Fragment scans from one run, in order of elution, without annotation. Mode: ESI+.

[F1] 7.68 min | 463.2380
(446.2849;29);(445.2568;100);(419.2896;56);(405.2648;30);(405.2438;27);(405.2223;40);(375.2470;50);(319.1858;29);(305.1722;31);(277.1832;36);(261.1435;64);(251.1257;47);(249.1172;28);(235.0984;28);(209.0778;39);(195.1095;36);(193.1006;45);(193.0905;47);(189.1345;59);(175.0786;27);(123.0462;91);(100.1152;31)

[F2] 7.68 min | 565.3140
(548.2998;63);(547.3359;41);(506.2903;100);(494.2288;64);(488.3184;40);(488.1762;35);(467.2458;35);(461.2957;83);(441.8253;35);(407.2389;57);(395.2503;51);(393.2241;52);(337.1621;52);(335.1874;37);(321.1622;39);(320.2687;53);(287.1058;35);(265.0973;53);(237.1154;35);(163.1148;37);(139.0755;34);(121.1030;80)

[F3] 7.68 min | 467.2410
(409.2654;38);(407.2439;68);(353.1950;46);(349.2073;36);(337.1997;39);(335.1852;62);(295.1997;33);(295.1553;100);(237.1444;73);(235.1435;41);(235.1306;39);(235.1195;40);(233.1175;38);(223.0982;88);(221.1161;32);(207.1107;53);(181.0838;41);(180.1518;32);(179.1113;34);(179.1008;41);(123.0420;66);(121.1001;41)

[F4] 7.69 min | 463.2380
(445.2966;35);(445.2557;68);(427.2549;34);(406.2374;52);(405.2367;46);(405.2167;43);(404.2095;43);(403.2517;34);(403.2208;100);(403.2055;64);(387.2243;30);(375.2519;73);(345.2133;35);(331.1489;36);(317.1083;32);(309.1695;47);(263.1523;40);(249.1111;54);(235.1270;41);(210.1443;32);(207.0684;48);(193.0827;34)

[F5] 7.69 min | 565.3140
(507.2786;35);(505.3189;100);(503.3652;37);(451.1933;36);(407.2466;63);(395.1766;51);(393.2604;40);(393.2285;69);(392.2128;37);(391.2503;40);(361.1880;45);(305.1408;39);(265.1111;59);(259.1291;44);(253.1463;61);(223.0950;38);(221.1237;42);(202.0238;35);(193.0943;36);(191.1521;59);(181.1604;44);(119.0931;43)

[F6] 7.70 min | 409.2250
(409.2196;100);(391.2747;34);(391.2399;38);(373.2304;25);(363.2388;26);(351.2112;38);(336.1902;25);(335.1803;27);(321.2036;26);(295.1927;61);(291.2015;54);(277.1397;26);(253.1563;31);(237.1535;34);(237.1409;67);(235.1383;25);(199.1187;29);(195.0935;25);(183.0604;33);(163.0757;84);(123.0813;34);(105.0330;39)

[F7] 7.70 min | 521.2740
(503.1989;51);(502.9327;43);(463.2624;43);(461.2457;83);(433.3123;42);(433.2547;64);(421.2386;59);(393.2210;44);(391.1997;85);(389.2375;100);(373.2086;46);(365.2511;41);(365.2033;41);(364.2205;60);(349.1717;80);(343.2355;51);(335.2535;39);(207.0697;58);(178.1334;43);(172.1343;45);(151.1172;38);(123.0458;88)

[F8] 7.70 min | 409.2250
(391.2458;61);(335.1884;38);(321.2372;33);(321.2130;43);(309.2117;36);(296.1974;31);(295.1839;94);(282.2611;29);(277.1934;43);(277.1473;75);(261.1064;32);(237.1476;74);(221.1162;40);(193.0824;61);(183.0692;42);(181.0818;41);(163.0819;47);(163.0755;100);(123.0819;30);(107.0875;29);(107.0816;32);(105.0326;45)

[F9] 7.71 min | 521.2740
(521.2744;100);(503.2615;5);(461.2428;10);(433.2630;7);(389.2336;7);(379.1738;5);(365.1580;6);(351.1777;6);(349.1967;8);(343.1880;6);(339.1750;7);(335.1935;5);(335.1765;6);(319.1588;5);(308.1541;6);(290.1398;5);(274.1817;6);(251.1280;6);(205.1276;7);(195.1035;6);(163.0844;5);(123.1235;6)

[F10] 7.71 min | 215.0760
(182.0705;10);(179.0837;10);(155.0829;9);(154.0857;28);(154.0770;62);(153.0702;29);(143.0852;11);(142.0784;16);(142.0703;10);(141.0706;100);(137.0604;10);(130.0777;8);(129.0741;25);(129.0676;19);(128.0676;18);(128.0608;39);(127.0543;11);(115.0592;10);(105.0320;28);(91.0605;8);(91.0534;17);(79.0528;13)

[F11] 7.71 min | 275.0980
(215.1056;4);(197.0979;3);(187.1126;3);(179.0873;2);(173.0594;7);(171.1196;3);(169.1017;11);(154.0809;6);(143.0848;7);(141.0687;3);(137.0614;30);(129.0738;3);(128.0637;3);(106.0389;6);(105.0336;100);(77.0385;11)

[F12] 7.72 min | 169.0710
(167.0895;2);(166.0821;2);(155.0844;12);(154.0778;54);(153.0710;100);(152.0616;30);(151.0568;5);(142.0760;10);(141.0697;71);(129.0716;5);(129.0637;6);(128.0694;12);(128.0599;14);(115.0541;41);(91.0539;6);(81.0701;3);(77.0407;3)

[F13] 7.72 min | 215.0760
(179.0818;7);(178.0789;6);(170.1076;10);(169.1012;24);(155.0830;12);(154.0792;89);(153.0711;18);(143.0840;18);(142.0826;7);(142.0750;15);(141.0710;100);(137.0608;10);(129.0703;30);(128.0632;56);(127.0531;7);(115.0589;10);(115.0524;11);(109.0652;6);(105.0344;12);(91.0557;38);(81.0716;10);(77.0384;8)

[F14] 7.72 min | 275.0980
(215.1097;5);(197.0965;4);(187.1105;3);(179.0909;2);(173.0584;4);(171.1201;2);(169.1021;11);(154.0782;5);(143.0871;7);(141.0683;2);(137.0597;22);(129.0687;3);(106.0349;2);(105.0339;100);(77.0381;10)

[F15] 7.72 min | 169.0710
(167.0874;4);(155.0919;6);(155.0797;9);(154.0844;28);(154.0770;60);(153.0789;24);(153.0703;100);(152.0629;27);(151.0594;5);(142.0708;5);(141.0711;81);(129.0782;3);(129.0701;14);(128.0666;19);(128.0583;16);(127.0657;3);(127.0539;3);(127.0482;3);(116.0563;4);(115.0553;46);(91.0505;2);(65.0414;2)

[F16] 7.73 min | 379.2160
(379.2150;31);(321.2075;8);(321.1937;9);(320.1896;9);(319.1880;19);(316.9884;9);(293.1462;15);(279.1947;9);(277.1970;8);(275.1671;8);(265.1806;75);(261.1553;12);(261.1398;11);(208.1405;12);(207.1495;17);(207.1333;100);(195.1095;10);(195.0409;10);(123.0842;12);(121.0638;10);(109.0667;8);(107.0917;9)

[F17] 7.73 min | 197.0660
(182.0819;43);(182.0715;45);(181.0670;100);(179.0972;31);(179.0836;45);(178.0751;47);(170.1094;10);(166.1067;9);(156.0857;9);(155.0886;14);(154.0826;71);(154.0727;25);(153.0690;45);(152.0620;16);(141.0692;54);(139.0084;12);(129.0754;32);(129.0667;9);(128.0593;25);(115.0549;27);(115.0506;12);(91.0528;11)

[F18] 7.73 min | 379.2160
(361.2488;5);(361.2114;5);(339.1605;7);(321.2459;5);(321.2075;9);(321.1925;8);(319.1909;9);(293.1452;5);(291.1565;4);(279.1866;5);(266.1941;4);(266.1815;5);(265.1793;57);(265.0872;6);(261.1449;15);(247.1674;4);(208.1352;6);(207.1440;38);(207.1350;100);(143.1072;4);(125.0225;5);(123.0430;11)

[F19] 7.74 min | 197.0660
(182.1090;13);(182.0818;42);(182.0651;16);(181.0664;41);(179.0902;22);(179.0787;24);(178.0920;11);(178.0743;15);(169.1024;10);(167.0865;42);(155.0820;41);(154.0886;16);(154.0768;45);(153.0717;100);(149.0680;9);(141.0811;11);(141.0705;50);(129.0685;16);(128.0627;15);(122.1017;20);(119.0905;11);(115.0627;16)

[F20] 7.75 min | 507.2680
(489.3268;22);(489.2882;22);(449.2613;100);(447.2904;32);(447.2731;51);(419.2854;35);(419.1941;22);(405.2434;38);(393.2293;33);(393.2096;23);(354.7061;23);(336.1347;25);(291.1344;23);(265.1085;43);(263.1722;21);(263.1329;24);(223.1331;31);(221.1534;21);(221.1235;29);(217.0917;26);(180.0765;22);(95.0516;30)

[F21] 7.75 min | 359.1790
(359.1790;8);(342.2819;4);(323.1611;3);(319.2298;3);(278.1730;5);(277.1725;4);(195.1076;4);(185.0802;3);(183.0664;3);(157.0124;24);(151.0752;4);(149.1318;6);(140.0106;17);(139.0047;100);(135.0602;3);(133.0731;3);(130.0676;4);(129.0171;57);(117.0687;4);(111.0145;4);(111.0061;24);(109.0630;4)

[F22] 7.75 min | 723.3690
(723.3798;100);(706.4559;1);(691.7620;1);(677.2360;1);(645.3454;1);(619.4476;1);(541.6894;1);(477.2369;1);(461.8409;1);(419.2380;1);(369.1593;1);(340.1947;1);(337.1816;1);(257.0682;1);(242.1962;1);(89.0585;1)

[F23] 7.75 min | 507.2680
(489.2787;90);(471.3145;42);(463.2752;40);(449.3083;55);(449.2535;46);(447.2666;93);(407.2466;39);(375.2247;58);(367.1613;47);(351.1404;38);(349.2093;44);(349.1974;42);(337.1960;40);(335.1839;100);(335.1507;57);(315.1861;48);(277.1563;41);(265.1097;42);(251.1267;38);(223.1393;38);(195.1012;64);(123.0865;87)

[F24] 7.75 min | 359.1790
(359.1829;13);(315.1974;6);(278.2024;6);(277.1812;8);(205.1591;6);(185.1257;5);(185.0812;15);(183.0695;14);(157.0182;27);(157.0076;16);(147.1188;6);(145.1030;5);(139.0120;19);(139.0027;100);(129.0186;78);(111.0086;19);(110.0739;5);(109.0997;7);(107.0829;5);(105.0758;5);(93.0770;8);(79.0554;5)

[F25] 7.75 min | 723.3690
(723.3782;100);(705.3513;1);(698.2559;1);(677.3027;1);(663.3456;1);(617.2679;1);(595.3013;1);(575.3719;1);(539.2166;1);(536.2744;1);(519.9759;2);(490.3733;2);(490.2825;1);(446.8764;1);(415.1771;1);(400.9843;2);(389.2380;1);(331.2239;1);(232.1630;1);(208.1294;1);(194.0862;1);(173.1389;1)

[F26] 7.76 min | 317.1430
(300.3205;11);(277.1810;17);(257.2269;10);(244.1285;14);(231.1075;14);(229.1691;16);(221.0817;11);(204.1167;13);(203.1129;100);(203.1018;83);(179.0668;30);(165.1323;11);(162.1113;9);(161.0984;20);(144.0799;9);(137.0873;9);(137.0581;11);(131.0885;25);(123.0943;24);(123.0839;20);(123.0784;18);(120.0924;9)

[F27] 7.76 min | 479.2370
(462.2247;37);(461.2910;46);(461.2711;59);(439.1753;45);(438.2343;53);(421.2340;39);(419.2539;98);(419.2350;37);(412.2556;37);(391.2820;69);(391.2600;38);(391.2037;57);(365.1957;48);(349.2010;58);(347.2196;44);(309.1362;42);(279.1573;39);(251.1298;86);(223.0981;40);(195.1390;63);(193.0868;40);(123.0845;100)

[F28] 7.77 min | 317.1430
(317.1458;10);(277.1581;10);(261.1572;16);(225.1643;15);(224.1307;12);(218.1312;25);(204.1178;18);(204.1035;13);(203.1040;100);(202.1275;11);(179.0692;45);(162.0700;12);(159.0534;11);(147.1223;17);(137.0624;16);(123.1178;10);(123.0519;15);(123.0410;11);(121.0110;10);(107.0833;10);(105.0740;16);(77.0431;10)

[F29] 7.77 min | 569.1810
(551.2874;37);(538.3250;30);(512.1661;30);(511.1626;76);(487.2241;34);(477.2076;46);(471.1790;28);(437.2921;39);(414.2149;100);(411.1629;55);(390.1083;29);(345.1324;61);(341.1606;44);(323.1628;51);(307.2036;30);(281.1820;43);(265.1081;45);(257.2263;29);(253.1541;30);(253.1414;30);(253.1126;30);(239.1516;31)

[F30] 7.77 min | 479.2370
(461.2575;82);(443.2622;51);(433.2562;78);(421.2567;100);(421.2115;52);(419.2397;100);(417.3107;87);(417.2932;92);(412.7633;66);(381.2029;52);(376.2231;57);(309.1667;66);(308.1250;66);(279.1815;58);(267.1233;93);(265.1490;53);(251.1272;64);(235.1356;65);(193.0820;97);(191.1066;51);(149.1035;56);(111.0500;56)

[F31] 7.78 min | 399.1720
(399.1682;3);(328.1462;16);(327.1434;100);(297.1419;3);(297.1292;3);(283.1184;5);(281.1353;3);(271.0812;10);(181.0852;3);(161.1329;3);(119.0857;3);(107.0898;2)

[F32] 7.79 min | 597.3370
(580.2922;52);(557.1613;48);(537.3111;50);(465.2884;60);(465.2542;50);(424.2799;48);(369.1681;63);(365.1952;100);(348.3102;73);(311.0803;51);(296.1623;50);(295.1606;46);(293.1943;47);(275.2441;71);(255.1188;58);(253.1024;48);(237.1097;61);(223.0996;44);(211.0967;53);(209.0833;64);(195.1067;44);(123.0839;44)

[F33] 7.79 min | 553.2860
(537.1216;94);(493.3446;84);(481.2907;63);(465.2544;97);(423.2527;63);(409.2597;77);(407.2400;73);(378.4112;100);(365.1990;80);(347.2196;67);(331.1399;60);(311.1013;63);(309.1779;67);(307.1924;77);(294.1146;98);(291.1548;77);(265.1355;53);(265.1030;100);(251.1276;73);(235.1319;79);(233.1122;88);(193.0863;85)

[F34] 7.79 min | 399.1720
(343.1336;3);(328.1498;10);(327.1433;100);(281.1386;5);(271.0755;3);(207.0639;4);(139.0477;3);(123.0824;2)

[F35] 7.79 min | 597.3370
(580.3065;39);(557.1509;39);(552.3356;40);(509.3226;100);(446.7712;38);(431.2344;38);(425.2479;60);(388.6901;36);(354.2258;39);(351.1788;55);(335.2215;63);(314.1384;36);(293.1858;39);(265.1125;78);(253.1529;36);(237.1491;90);(223.1065;47);(195.1016;88);(149.0343;44);(145.1009;40);(125.0971;51);(118.0916;45)

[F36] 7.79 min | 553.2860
(553.2831;100);(535.3326;19);(535.3167;31);(511.2029;17);(493.3270;33);(474.4195;20);(465.2773;30);(411.2903;15);(367.1954;25);(351.2220;31);(339.1819;35);(311.1566;15);(307.1736;19);(307.1562;18);(293.1659;19);(285.1295;19);(277.1888;19);(237.1243;18);(237.1033;16);(225.0719;23);(211.0927;20);(123.1189;24)

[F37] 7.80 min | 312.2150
(267.1302;6);(255.1595;5);(213.1101;5);(195.1596;6);(194.1531;50);(177.1308;8);(174.1351;5);(167.1641;7);(166.1600;100);(159.1157;6);(149.1330;27);(123.1137;8);(121.1034;6);(119.0950;4);(111.0850;6);(109.1006;11);(107.0888;11);(107.0556;4);(100.1143;13);(98.0948;6);(97.0650;6);(93.0705;7)

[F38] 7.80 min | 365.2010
(348.2301;39);(347.2281;44);(347.2170;88);(319.2375;35);(319.2179;58);(307.2248;66);(307.1549;64);(303.2502;38);(303.2293;35);(277.2034;47);(277.1706;33);(262.0990;91);(251.1685;41);(233.1504;34);(209.1116;41);(191.0748;37);(184.0837;100);(147.0565;37);(122.1073;44);(107.0964;54);(107.0531;41);(95.0862;48)

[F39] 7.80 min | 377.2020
(359.2189;23);(335.2705;26);(333.2443;33);(322.1403;22);(320.1960;27);(319.1934;100);(319.1812;70);(317.1786;23);(315.2272;31);(295.1656;26);(289.2166;39);(280.2073;23);(269.1682;21);(261.1456;74);(239.1492;31);(237.1114;61);(191.1086;28);(173.1351;25);(167.0438;31);(153.0216;22);(133.1053;51);(105.0791;29)

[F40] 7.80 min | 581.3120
(564.3431;81);(522.3282;64);(522.3018;51);(521.3279;53);(521.3071;80);(493.3126;50);(488.2303;62);(446.2702;76);(409.6729;52);(409.2630;91);(407.2640;54);(392.2552;100);(367.2364;74);(351.1780;55);(335.2013;61);(335.1829;53);(295.1733;64);(295.1476;67);(278.1880;52);(267.1270;58);(264.1352;60);(181.0835;51)

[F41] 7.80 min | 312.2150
(285.1325;13);(268.2625;25);(253.1127;15);(212.1632;6);(194.1619;23);(194.1539;58);(187.1594;10);(167.1704;17);(167.1622;8);(166.1612;100);(159.1192;7);(159.0694;8);(149.1314;15);(145.1000;8);(139.1132;7);(137.0979;18);(123.1182;6);(121.1058;14);(109.1028;7);(98.1012;11);(95.0864;9);(80.0706;7)

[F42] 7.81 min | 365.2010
(365.2064;33);(348.2213;22);(347.2202;100);(319.2317;15);(307.2147;16);(307.1896;63);(288.1629;15);(277.2223;29);(277.2119;33);(266.0818;16);(261.1848;15);(215.1103;23);(209.0764;49);(207.1015;15);(159.1134;21);(154.0671;15);(149.1445;29);(147.1230;17);(133.1030;14);(123.0816;40);(121.1042;19);(107.0985;24)

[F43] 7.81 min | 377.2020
(320.1971;46);(319.1985;100);(319.1823;61);(315.2393;49);(315.2237;20);(289.2082;25);(263.1534;22);(261.1562;20);(247.2039;22);(237.1053;53);(223.1033;20);(221.1187;20);(217.1299;21);(191.0413;21);(183.0671;20);(179.0713;30);(163.0794;24);(147.0824;21);(135.0195;19);(121.1023;36);(105.0750;25);(93.0695;25)

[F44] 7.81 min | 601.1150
(469.2865;3);(454.1516;2);(454.1228;19);(453.1159;100);(435.1249;4);(435.1042;13);(414.1312;4);(413.1370;7);(413.1226;19);(395.0863;3);(395.0698;4);(372.1939;3);(355.0781;7);(329.1306;2);(297.0463;4);(229.0547;15);(229.0444;23);(207.0681;16);(171.0050;3);(149.0346;2);(149.0279;4);(149.0206;3)

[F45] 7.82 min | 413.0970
(396.3000;2);(356.0836;4);(355.0861;24);(355.0721;6);(298.0538;5);(298.0356;4);(297.0399;100);(291.1056;2);(290.1307;3);(290.1214;3);(290.1078;3);(281.0571;2);(281.0456;3);(265.1184;3);(247.0967;3);(207.0781;5);(207.0671;13);(190.0594;2);(189.0545;32);(181.0886;2);(149.0239;68);(121.0284;5)

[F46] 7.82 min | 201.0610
(159.1148;13);(159.0838;13);(155.0894;72);(155.0823;51);(154.0779;41);(153.0798;19);(153.0696;46);(151.0589;11);(145.1013;12);(142.0788;15);(141.0693;24);(129.0716;100);(128.0624;76);(127.0619;22);(127.0526;26);(117.0779;15);(116.0605;12);(115.0587;36);(115.0531;23);(105.0360;15);(91.0544;54);(81.0689;12)

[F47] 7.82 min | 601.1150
(454.1220;15);(453.1161;100);(436.1102;3);(435.1050;10);(414.1313;2);(414.1182;2);(413.1247;18);(395.0674;3);(355.0820;4);(230.0614;2);(229.0480;35);(207.0688;11);(149.0323;2);(149.0225;2)

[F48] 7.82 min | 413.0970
(356.0905;6);(356.0779;2);(355.0841;30);(298.0561;6);(298.0425;12);(297.0399;100);(291.1107;3);(290.1208;4);(247.1001;3);(207.0664;18);(197.1286;2);(190.0582;2);(189.0649;15);(189.0551;39);(150.0260;3);(149.0248;61)

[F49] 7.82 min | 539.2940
(521.3242;63);(479.2992;54);(479.2808;44);(453.1720;45);(407.2499;62);(407.2308;33);(381.2299;45);(370.1186;36);(367.1397;100);(353.2038;34);(333.1564;37);(331.1830;31);(325.1164;28);(311.1811;52);(309.1689;64);(281.1123;31);(269.1814;51);(265.1268;29);(264.1336;34);(255.1257;47);(235.1216;36);(137.0583;32)

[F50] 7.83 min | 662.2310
(603.3083;3);(422.1597;4);(421.1531;15);(266.1147;7);(265.1078;82);(216.0986;8);(215.1178;3);(215.0917;100);(207.0673;33);(189.0560;2);(157.0491;4);(149.0332;7);(149.0213;7)

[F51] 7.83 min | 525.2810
(525.2759;100);(508.3006;8);(485.1761;8);(465.3143;13);(465.2947;8);(465.2725;10);(461.2812;15);(419.2858;9);(407.2417;9);(313.1648;7);(293.1803;7);(255.1281;12);(239.1297;8);(235.1312;9);(210.1270;9);(181.0884;7);(181.0802;7);(179.0647;7);(168.0828;6);(148.0548;7);(123.0770;8);(105.0753;12)

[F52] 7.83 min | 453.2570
(436.2515;16);(435.2199;18);(409.3600;16);(367.2087;16);(365.2324;21);(337.2431;19);(335.2221;42);(321.2133;18);(309.2134;22);(290.1218;21);(289.1149;100);(279.1938;46);(265.1800;52);(265.1582;23);(263.1715;22);(251.1499;15);(242.8240;17);(237.1297;18);(210.1852;27);(207.1470;20);(207.1338;52);(161.1366;15)

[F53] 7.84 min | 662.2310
(422.1488;3);(421.1496;12);(266.1111;5);(265.1078;56);(216.0941;4);(215.0924;100);(207.0666;26);(149.0224;4);(129.0647;2)

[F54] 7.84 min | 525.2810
(525.2834;100);(479.3495;8);(469.1045;8);(467.2545;8);(465.3123;11);(465.2743;11);(451.2917;8);(393.2361;10);(380.2187;8);(353.2018;20);(337.2052;8);(323.2246;13);(323.1422;8);(265.1804;7);(253.1432;12);(251.1350;8);(237.1044;8);(233.1571;13);(195.1193;19);(195.1092;11);(195.0997;14);(181.0820;11)

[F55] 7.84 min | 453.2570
(393.2248;14);(365.1992;13);(335.2251;23);(310.2099;23);(296.1912;12);(290.1171;14);(289.1306;25);(289.1148;100);(279.2112;11);(279.1928;27);(279.1585;17);(265.1893;23);(261.1490;16);(223.0981;13);(207.1374;38);(207.0727;13);(195.1086;12);(193.1679;12);(124.1212;12);(123.1176;16);(119.0512;13);(111.0825;12)

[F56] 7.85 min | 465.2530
(465.2492;100);(448.2704;22);(447.2733;46);(447.2494;18);(407.2133;26);(405.2579;34);(405.2266;29);(391.2465;20);(377.2753;29);(377.2634;28);(374.2171;22);(365.2278;18);(363.2961;22);(333.2124;28);(307.2246;19);(293.1757;57);(275.1560;28);(253.1046;26);(235.1469;24);(221.1122;25);(209.1146;21);(185.0907;24)

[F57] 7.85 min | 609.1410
(472.1567;9);(471.1668;32);(461.2007;9);(435.1087;23);(421.1876;9);(389.2333;10);(381.1835;10);(353.2083;9);(321.1879;8);(266.1205;16);(265.1227;10);(265.1153;23);(265.1025;33);(230.0634;9);(229.0472;100);(215.0965;8);(210.1225;9);(207.0723;17);(179.0363;19);(179.0242;9);(155.1105;11);(124.0521;12)

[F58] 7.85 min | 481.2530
(481.2464;100);(463.3153;13);(463.2825;30);(463.2574;13);(445.2821;13);(436.2510;14);(421.2577;25);(419.3119;29);(393.2907;14);(393.2249;28);(349.1997;17);(321.2428;14);(319.1735;14);(293.1859;16);(277.1451;15);(267.1231;14);(253.1669;18);(247.1404;14);(235.0987;17);(234.0998;17);(221.1192;16);(197.0863;16)

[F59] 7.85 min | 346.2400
(328.2801;25);(289.1830;31);(284.2910;20);(272.2068;22);(265.1582;24);(259.1706;29);(247.1845;32);(247.0695;22);(246.1983;25);(246.1813;100);(216.1457;63);(191.1845;24);(189.1318;23);(179.1431;20);(174.1317;25);(170.1103;31);(149.1027;34);(145.1024;22);(135.0450;23);(134.0598;99);(114.0599;26);(107.0865;23)

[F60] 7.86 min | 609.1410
(549.3558;9);(532.0062;7);(497.2901;8);(471.1769;18);(471.1562;9);(451.2548;12);(437.2449;7);(435.1212;9);(413.1316;7);(395.0736;14);(355.0931;8);(309.1845;7);(295.1349;16);(295.1039;6);(265.1144;24);(265.1029;21);(263.1675;8);(247.1006;8);(229.0477;100);(207.0683;19);(179.0264;9);(171.0042;10)

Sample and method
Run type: blank
Dataset: CoverCrop RootExudates LCMS/MS DDA
